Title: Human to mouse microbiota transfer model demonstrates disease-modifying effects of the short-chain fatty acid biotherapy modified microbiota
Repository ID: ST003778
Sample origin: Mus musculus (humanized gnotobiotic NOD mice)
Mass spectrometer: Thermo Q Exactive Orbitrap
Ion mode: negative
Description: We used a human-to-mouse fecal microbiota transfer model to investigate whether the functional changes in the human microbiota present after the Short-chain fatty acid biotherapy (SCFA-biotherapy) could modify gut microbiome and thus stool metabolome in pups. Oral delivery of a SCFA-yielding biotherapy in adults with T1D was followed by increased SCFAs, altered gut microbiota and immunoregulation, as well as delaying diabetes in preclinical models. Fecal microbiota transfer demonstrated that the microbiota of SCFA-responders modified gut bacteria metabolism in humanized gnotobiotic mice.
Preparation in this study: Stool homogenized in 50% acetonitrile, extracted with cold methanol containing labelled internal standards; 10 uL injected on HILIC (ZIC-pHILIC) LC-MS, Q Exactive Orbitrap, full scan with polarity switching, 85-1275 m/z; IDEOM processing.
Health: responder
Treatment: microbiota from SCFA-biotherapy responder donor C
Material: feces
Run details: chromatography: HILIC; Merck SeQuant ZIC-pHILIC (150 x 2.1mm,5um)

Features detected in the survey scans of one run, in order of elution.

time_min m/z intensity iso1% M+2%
13.50 225.060 3.6e5 - -
13.51 159.066 9.4e5 - -
13.51 355.149 6.2e5 - -
13.51 713.473 4.3e5 - -
13.51 125.528 3.6e5 - -
13.53 226.083 9.9e5 - -
13.53 285.128 6.4e5 - -
13.53 366.046 5.7e5 - -
13.53 288.084 5.0e5 - -
13.54 418.146 8.0e5 - -
13.54 235.046 6.6e5 - -
13.54 362.133 6.1e5 - -
13.54 273.146 5.8e5 - -
13.54 243.062 4.7e5 - -
13.54 563.140 4.2e5 37 -
13.54 191.067 3.9e5 - -
13.56 271.130 1.2e6 16 -
13.56 187.061 1.0e6 - -
13.56 329.147 5.2e5 - -
13.56 278.088 4.8e5 - -
13.56 941.298 4.7e5 47 -
13.56 346.099 3.2e5 - -
13.57 306.106 9.5e5 - -
13.57 220.082 5.6e5 - -
13.57 195.008 4.1e5 - -
13.57 274.057 3.9e5 - -
13.59 275.125 1.6e6 15 -
13.59 241.131 7.3e5 - -
13.59 321.168 3.7e5 - -
13.59 334.001 3.6e5 - -
13.60 252.063 1.6e6 - -
13.60 324.118 5.2e5 - -
13.62 407.157 2.9e5 - -
13.62 185.012 2.9e5 - -
13.63 193.072 5.4e5 - -
13.63 377.120 3.7e5 - -
13.63 272.026 3.3e5 - -
13.65 212.056 1.6e6 - -
13.65 356.158 3.7e5 - -
13.65 271.082 3.4e5 - -
13.65 192.059 2.9e5 - -
13.67 294.008 9.8e5 - -
13.67 123.069 3.1e5 - -
13.67 401.072 3.1e5 - -
13.67 536.166 3.0e5 - -
13.68 301.104 2.9e6 13 -
13.68 358.055 4.7e5 - -
13.68 215.033 3.8e5 - -
13.68 107.049 3.5e5 - -
13.70 228.037 2.5e6 - -
13.70 250.045 9.8e5 - -
13.70 346.056 4.6e5 - -
13.71 272.089 1.6e6 14 -
13.71 355.113 1.0e6 - -
13.71 154.018 7.8e5 - -
13.71 363.167 7.4e5 - -
13.71 232.082 7.3e5 - -
13.71 219.087 5.0e5 - -
13.71 130.051 3.7e5 - -
13.71 1073.338 3.3e5 63 -
13.71 229.072 3.2e5 - -
13.71 339.167 3.0e5 - -
13.71 373.136 2.8e5 - -
13.73 238.083 6.3e5 - -
13.73 174.041 2.9e5 - -
13.74 148.061 3.4e5 - -
13.74 377.094 3.3e5 - -
13.76 139.023 1.6e6 - -
13.76 374.157 7.0e5 - -
13.76 333.131 5.1e5 - -
13.76 266.028 4.5e5 - -
13.76 267.051 3.9e5 - -
13.77 286.105 9.7e5 14 -
13.77 182.057 4.4e5 - -
13.77 315.095 4.0e5 - -
13.77 456.173 3.6e5 - -
13.77 222.020 3.5e5 - -
13.77 211.001 3.5e5 - -
13.79 296.077 9.6e5 - -
13.79 186.575 3.0e5 - -
13.80 205.035 8.0e5 - -
13.82 239.115 1.2e6 12 -
13.82 94.030 5.5e5 - -
13.83 203.104 9.6e5 - -
13.83 275.089 9.1e5 - -
13.83 197.012 5.5e5 - -
13.83 152.035 4.7e5 - -
13.83 459.173 3.4e5 - -
13.85 258.073 9.7e5 10 -
13.86 409.135 5.2e5 - -
13.88 196.025 9.1e5 - -
13.88 360.123 4.8e5 - -
13.88 218.078 3.5e5 - -
13.88 343.061 3.3e5 - -
13.88 516.101 2.8e5 - -
13.89 263.060 1.0e6 - -
13.89 327.116 6.6e5 - -
13.89 310.093 5.5e5 - -
13.91 280.104 9.1e5 - -
13.91 350.158 4.9e5 - -
13.91 206.067 4.0e5 - -
13.91 152.064 3.8e5 - -
13.91 274.081 3.4e5 - -
13.91 602.188 3.2e5 - -
13.92 258.062 1.9e6 - -
13.94 270.109 1.5e6 14 -
13.94 225.041 3.2e5 - -
13.95 415.181 5.2e5 - -
13.95 263.088 3.6e5 - -
13.99 224.068 1.1e6 - -
13.99 695.262 4.4e5 - -
14.00 232.008 3.5e5 - -
14.02 371.158 5.6e5 - -
14.03 181.072 1.5e6 - -
14.03 255.070 1.3e6 - -
14.03 414.199 5.7e5 - -
14.05 181.029 8.3e5 - -
14.05 405.151 4.9e5 - -
14.05 126.530 3.5e5 - -
14.06 176.056 1.1e6 - -
14.06 333.028 6.6e5 16 -
14.06 386.096 4.5e5 - -
14.08 161.999 3.9e5 - -
14.09 231.051 7.0e5 - -
14.09 146.061 7.0e5 - -
14.09 202.036 4.7e5 - -
14.09 403.103 3.2e5 - -
14.09 292.104 2.8e5 - -
14.11 203.067 2.4e6 - -
14.11 385.093 2.1e6 - -
14.11 247.130 5.4e5 - -
14.11 210.077 2.8e5 - -
14.12 218.067 1.0e6 - -
14.12 190.051 7.7e5 - -
14.12 185.057 3.8e5 - -
14.12 341.135 3.4e5 - -
14.12 355.115 2.8e5 - -
14.14 305.087 1.6e6 13 -
14.14 222.098 6.8e5 - -
14.14 294.083 6.5e5 - -
14.14 289.081 3.5e5 - -
14.14 273.073 2.8e5 - -
14.14 285.073 2.7e5 - -
14.15 223.109 1.8e6 - -
14.15 472.159 5.8e5 - -
14.15 217.119 5.5e5 - -
14.17 261.109 6.1e5 - -
14.17 209.066 5.7e5 - -
14.17 158.046 3.6e5 - -
14.17 251.140 3.4e5 - -
14.18 267.099 2.6e6 24 -
14.18 248.077 1.0e6 - -
14.18 295.130 5.8e5 - -
14.18 202.083 3.7e5 - -
14.20 335.146 6.9e5 18 -
14.20 224.112 2.8e5 - -
14.21 281.126 9.5e5 - -
14.21 203.056 7.0e5 - -
14.23 164.011 6.7e5 - -
14.23 233.067 5.4e5 - -
14.23 311.122 5.4e5 - -
14.23 424.183 3.4e5 - -
14.24 207.992 1.8e6 - -
14.24 259.057 3.5e5 - -
14.26 94.981 2.3e6 - -
14.26 269.114 1.4e6 - -
14.26 288.121 1.2e6 18 -
14.26 329.030 9.9e5 13 -
14.26 319.115 8.5e5 - -
14.26 245.043 6.4e5 - -
14.26 157.014 4.5e5 - -
14.26 524.174 3.3e5 - -
14.28 487.305 1.3e6 - -
14.28 314.086 8.7e5 - -
14.28 330.107 5.5e5 - -
14.28 174.077 5.3e5 - -
14.28 360.142 4.2e5 - -
14.28 401.120 3.9e5 - -
14.29 492.183 5.1e5 - -
14.29 344.005 4.8e5 - -
14.29 275.054 3.0e5 - -
14.31 98.967 7.3e5 - -
14.31 215.067 3.4e5 - -
14.31 800.250 3.4e5 - -
14.31 377.167 2.7e5 - -
14.32 96.970 1.9e6 - -
14.32 231.098 1.1e6 - -
14.32 392.194 7.5e5 22 -
14.32 490.169 4.6e5 - -
14.32 866.270 4.3e5 72 -
14.34 509.093 5.7e5 28 -
14.34 250.039 5.2e5 - -
14.34 340.125 3.7e5 - -
14.35 274.128 6.0e5 - -
14.35 301.068 3.5e5 - -
14.35 289.051 3.5e5 - -
14.35 237.124 3.5e5 - -
14.35 428.167 3.0e5 - -
14.37 320.044 6.2e5 - -
14.37 489.302 5.4e5 34 -
